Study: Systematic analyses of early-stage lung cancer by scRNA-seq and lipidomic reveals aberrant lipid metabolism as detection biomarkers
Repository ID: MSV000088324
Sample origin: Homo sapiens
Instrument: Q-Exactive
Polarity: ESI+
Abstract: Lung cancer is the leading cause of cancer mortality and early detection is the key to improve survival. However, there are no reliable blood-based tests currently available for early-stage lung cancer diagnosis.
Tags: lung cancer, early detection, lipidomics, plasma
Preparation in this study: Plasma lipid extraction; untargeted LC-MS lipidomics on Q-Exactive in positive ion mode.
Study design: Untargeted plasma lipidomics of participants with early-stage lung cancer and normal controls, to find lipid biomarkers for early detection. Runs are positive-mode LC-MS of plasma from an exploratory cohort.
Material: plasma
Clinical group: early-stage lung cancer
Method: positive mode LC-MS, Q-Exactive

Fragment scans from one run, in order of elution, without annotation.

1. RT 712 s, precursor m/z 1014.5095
M/Z I
184.0739 1000
86.0971 179
1014.5143 120
125.0004 100

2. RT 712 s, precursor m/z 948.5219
M/Z I
184.0739 1000
86.0973 228
125.0002 103
185.0770 60
948.5232 60

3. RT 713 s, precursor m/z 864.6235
M/Z I
184.0739 1000
86.0972 178
806.5718 117
125.0003 94
807.5736 41

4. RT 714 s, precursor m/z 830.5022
M/Z I
184.0739 1000
86.0973 222
125.0003 103
185.0775 84
830.5065 56
146.9822 42

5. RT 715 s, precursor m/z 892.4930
M/Z I
184.0739 1000
86.0973 211
125.0002 137
892.5025 90
185.0767 70
91.9319 49

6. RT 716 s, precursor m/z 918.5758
M/Z I
184.0738 1000
86.0972 188
918.5786 156
125.0003 110

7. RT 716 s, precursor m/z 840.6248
M/Z I
184.0739 1000
86.0973 146
782.5708 113
125.0004 74

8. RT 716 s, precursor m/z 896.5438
M/Z I
184.0740 1000
828.5551 813
146.9822 593
86.0972 511
645.4859 442
829.5557 319
125.0001 147
646.4901 132
623.5010 83
91.9341 80
769.4776 75
91.9279 58
67.0551 41

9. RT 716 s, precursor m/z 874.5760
M/Z I
184.0739 1000
86.0973 258
146.9820 202
655.5295 167
838.5893 164
91.9308 148
125.0002 74
656.5320 56

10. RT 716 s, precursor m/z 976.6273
M/Z I
184.0739 1000
918.5762 282
86.0973 226
125.0003 120
919.5801 85
91.9307 66

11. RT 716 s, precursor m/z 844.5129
M/Z I
184.0739 1000
86.0973 461
785.4490 147
125.0003 133
91.9328 122
162.9561 121
71.0739 46

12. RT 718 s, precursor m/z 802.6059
M/Z I
184.0739 1000
86.0972 156
744.5558 131
125.0004 76

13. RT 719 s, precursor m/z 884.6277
M/Z I
184.0739 1000
826.5720 162
86.0972 157
125.0005 75

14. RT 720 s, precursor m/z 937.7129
M/Z I
184.0739 1000
86.0972 220
806.5684 192
125.0005 119
132.9053 84
807.5740 61
185.0772 48

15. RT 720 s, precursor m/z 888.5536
M/Z I
184.0739 1000
86.0972 215
125.0002 106
830.5083 96
185.0771 76
888.5425 59
829.5521 48
146.9821 40

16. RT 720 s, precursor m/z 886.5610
M/Z I
184.0739 1000
86.0973 217
828.5300 136
125.0004 84
146.9826 62
829.5390 53
185.0772 49
91.9316 44

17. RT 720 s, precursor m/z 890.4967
M/Z I
184.0739 1000
86.0972 281
125.0003 150
185.0775 52
84.9121 46

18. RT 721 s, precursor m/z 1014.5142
M/Z I
184.0738 1000
86.0972 237
125.0003 134
1014.5123 120
185.0778 47

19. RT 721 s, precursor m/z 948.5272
M/Z I
184.0739 1000
86.0972 217
125.0002 108
948.5232 90
185.0779 60

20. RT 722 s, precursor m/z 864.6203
M/Z I
184.0738 1000
806.5709 168
86.0972 162
125.0003 92
807.5756 50

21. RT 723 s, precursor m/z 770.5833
M/Z I
184.0739 1000
86.0972 160
125.0004 111

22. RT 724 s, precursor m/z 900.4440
M/Z I
184.0740 1000
86.0973 202
125.0004 127
900.4423 72
185.0777 58

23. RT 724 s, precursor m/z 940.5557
M/Z I
685.5385 1000
940.5646 747
184.0741 646
86.0973 595
146.9821 471
686.5435 312
881.4805 248
91.9335 184
671.5190 132
125.0003 67
91.9274 66
185.0773 65
808.5789 63
882.4843 49
71.0738 49
883.1074 42

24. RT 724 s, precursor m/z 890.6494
M/Z I
184.0739 1000
86.0973 233
125.0003 124
832.5955 75
185.0775 55

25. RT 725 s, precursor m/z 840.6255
M/Z I
184.0740 1000
86.0973 166
782.5707 131
125.0004 81

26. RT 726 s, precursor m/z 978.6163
M/Z I
184.0740 1000
920.5776 234
86.0973 197
125.0004 117
919.5839 76
921.5766 65
185.0776 63

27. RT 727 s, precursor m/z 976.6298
M/Z I
184.0740 1000
918.5776 254
86.0972 179
125.0004 98
919.5796 94

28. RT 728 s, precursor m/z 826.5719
M/Z I
184.0739 1000
86.0972 191
826.5748 113
125.0003 108

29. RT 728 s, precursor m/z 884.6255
M/Z I
184.0739 1000
826.5742 190
86.0972 144
125.0003 81
827.5777 64

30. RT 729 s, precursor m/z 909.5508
M/Z I
184.0740 1000
283.0197 575
909.5462 261
86.0973 205
125.0003 109
649.5208 88
91.9294 58
203.0531 52
91.0548 47
95.0862 43
81.0706 41
650.5226 40

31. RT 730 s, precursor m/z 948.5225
M/Z I
184.0739 1000
86.0972 186
125.0003 115
948.5215 66
185.0773 57

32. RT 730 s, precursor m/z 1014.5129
M/Z I
184.0740 1000
86.0973 216
125.0003 149
1014.5179 132
185.0773 67

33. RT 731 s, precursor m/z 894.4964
M/Z I
184.0739 1000
86.0972 193
125.0005 107
185.0771 101
894.4950 56

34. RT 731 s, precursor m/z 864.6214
M/Z I
184.0739 1000
806.5709 174
86.0973 173
125.0004 93
807.5748 56
264.2690 44

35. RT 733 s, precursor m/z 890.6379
M/Z I
184.0739 1000
86.0973 186
832.5895 135
125.0003 100
833.5934 54

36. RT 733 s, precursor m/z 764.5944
M/Z I
184.0739 1000
86.0972 143
706.5390 105
185.0774 81
125.0003 78

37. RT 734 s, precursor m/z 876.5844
M/Z I
184.0739 1000
86.0972 205
125.0003 103
876.5901 69

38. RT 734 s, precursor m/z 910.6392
M/Z I
184.0739 1000
86.0972 180
125.0003 102
852.5969 83
283.0184 52
816.6085 45

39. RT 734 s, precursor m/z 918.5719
M/Z I
184.0739 1000
86.0972 199
918.5787 136
125.0003 118

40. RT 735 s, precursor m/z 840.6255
M/Z I
184.0740 1000
86.0973 188
782.5715 121
125.0003 93
198.0897 92
783.5748 46

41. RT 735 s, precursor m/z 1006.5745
M/Z I
184.0740 1000
948.5385 200
86.0973 148
125.0004 117
949.5375 93
185.0780 66

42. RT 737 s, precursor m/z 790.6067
M/Z I
184.0739 1000
732.5554 163
86.0973 134
125.0004 74
733.5588 48

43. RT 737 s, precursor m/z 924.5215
M/Z I
184.0739 1000
86.0972 210
125.0003 130
924.5256 114
185.0775 57

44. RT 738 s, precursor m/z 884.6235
M/Z I
184.0739 1000
86.0973 152
826.5742 123
125.0003 78
185.0781 42
827.5761 42
283.0194 40

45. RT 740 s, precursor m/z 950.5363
M/Z I
184.0738 1000
86.0972 187
125.0002 126
950.5372 93
185.0773 61

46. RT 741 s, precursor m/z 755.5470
M/Z I
184.0738 1000
86.0972 223
125.0003 119
737.5375 80
104.1076 41

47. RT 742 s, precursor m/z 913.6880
M/Z I
184.0739 1000
86.0972 192
782.5711 181
125.0003 121
783.5729 63
185.0772 46

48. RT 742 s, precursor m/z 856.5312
M/Z I
184.0739 1000
86.0973 193
125.0003 108
784.5876 53
185.0775 44

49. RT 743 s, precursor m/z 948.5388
M/Z I
184.0739 1000
86.0972 210
125.0004 125
948.5314 90
185.0773 47

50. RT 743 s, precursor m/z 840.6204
M/Z I
184.0739 1000
86.0972 192
782.5709 170
125.0003 100
783.5753 57

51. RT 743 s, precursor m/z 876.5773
M/Z I
184.0739 1000
86.0973 186
125.0003 102
876.5846 83

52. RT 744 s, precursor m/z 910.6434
M/Z I
184.0738 1000
86.0972 184
852.5904 145
125.0003 99
853.5940 60

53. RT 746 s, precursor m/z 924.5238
M/Z I
184.0738 1000
86.0972 200
924.5261 126
125.0003 121
185.0776 58

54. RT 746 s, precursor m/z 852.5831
M/Z I
184.0738 1000
86.0972 187
852.5905 103
125.0003 99

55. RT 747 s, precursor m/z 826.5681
M/Z I
184.0739 1000
86.0972 183
826.5731 107
125.0003 90

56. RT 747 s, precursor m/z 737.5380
M/Z I
184.0739 1000
86.0972 151
554.4710 133
125.0003 77

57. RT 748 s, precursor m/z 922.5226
M/Z I
184.0738 1000
86.0972 194
922.5274 129
125.0003 115

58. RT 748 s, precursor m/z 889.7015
M/Z I
184.0739 1000
758.5715 165
86.0972 164
629.5532 102
125.0001 86

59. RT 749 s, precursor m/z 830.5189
M/Z I
184.0739 1000
86.0973 217
125.0004 115
830.5252 80

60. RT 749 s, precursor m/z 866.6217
M/Z I
184.0739 1000
86.0972 149
808.5849 118
125.0003 93
185.0774 48
809.5889 41

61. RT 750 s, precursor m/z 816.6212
M/Z I
184.0739 1000
86.0972 174
758.5706 139
125.0003 88
759.5749 43

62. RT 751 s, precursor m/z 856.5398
M/Z I
184.0739 1000
86.0973 200
125.0003 107
784.5881 71

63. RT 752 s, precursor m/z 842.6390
M/Z I
184.0738 1000
784.5868 157
86.0972 156
125.0003 87
785.5893 56

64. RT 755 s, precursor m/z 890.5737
M/Z I
184.0739 1000
86.0972 158
832.5239 135
125.0004 91
185.0776 59

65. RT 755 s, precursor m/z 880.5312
M/Z I
184.0739 1000
86.0972 182
125.0003 107
185.0778 53
880.5370 51

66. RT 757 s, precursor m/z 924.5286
M/Z I
184.0739 1000
86.0972 203
924.5271 117
125.0002 114
185.0779 54

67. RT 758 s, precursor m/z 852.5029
M/Z I
184.0739 1000
86.0972 251
146.9822 162
125.0003 98
185.0771 76
793.5946 45

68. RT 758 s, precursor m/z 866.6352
M/Z I
184.0739 1000
86.0973 166
808.5862 149
125.0003 83
809.5894 62

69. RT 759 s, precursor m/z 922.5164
M/Z I
184.0739 1000
86.0973 178
922.5264 144
125.0003 115
185.0776 49

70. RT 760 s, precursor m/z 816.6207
M/Z I
184.0739 1000
758.5715 172
86.0973 153
125.0003 80
759.5745 60

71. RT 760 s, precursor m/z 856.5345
M/Z I
184.0739 1000
86.0972 190
125.0003 108
185.0773 56
856.5349 56

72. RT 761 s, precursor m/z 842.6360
M/Z I
184.0739 1000
86.0973 172
784.5869 142
125.0003 103
785.5894 52

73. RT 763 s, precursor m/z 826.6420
M/Z I
184.0739 1000
86.0973 167
768.5916 113
125.0003 94
769.5952 41

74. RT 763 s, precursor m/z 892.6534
M/Z I
184.0739 1000
834.6038 175
86.0972 167
125.0004 91
835.6069 65
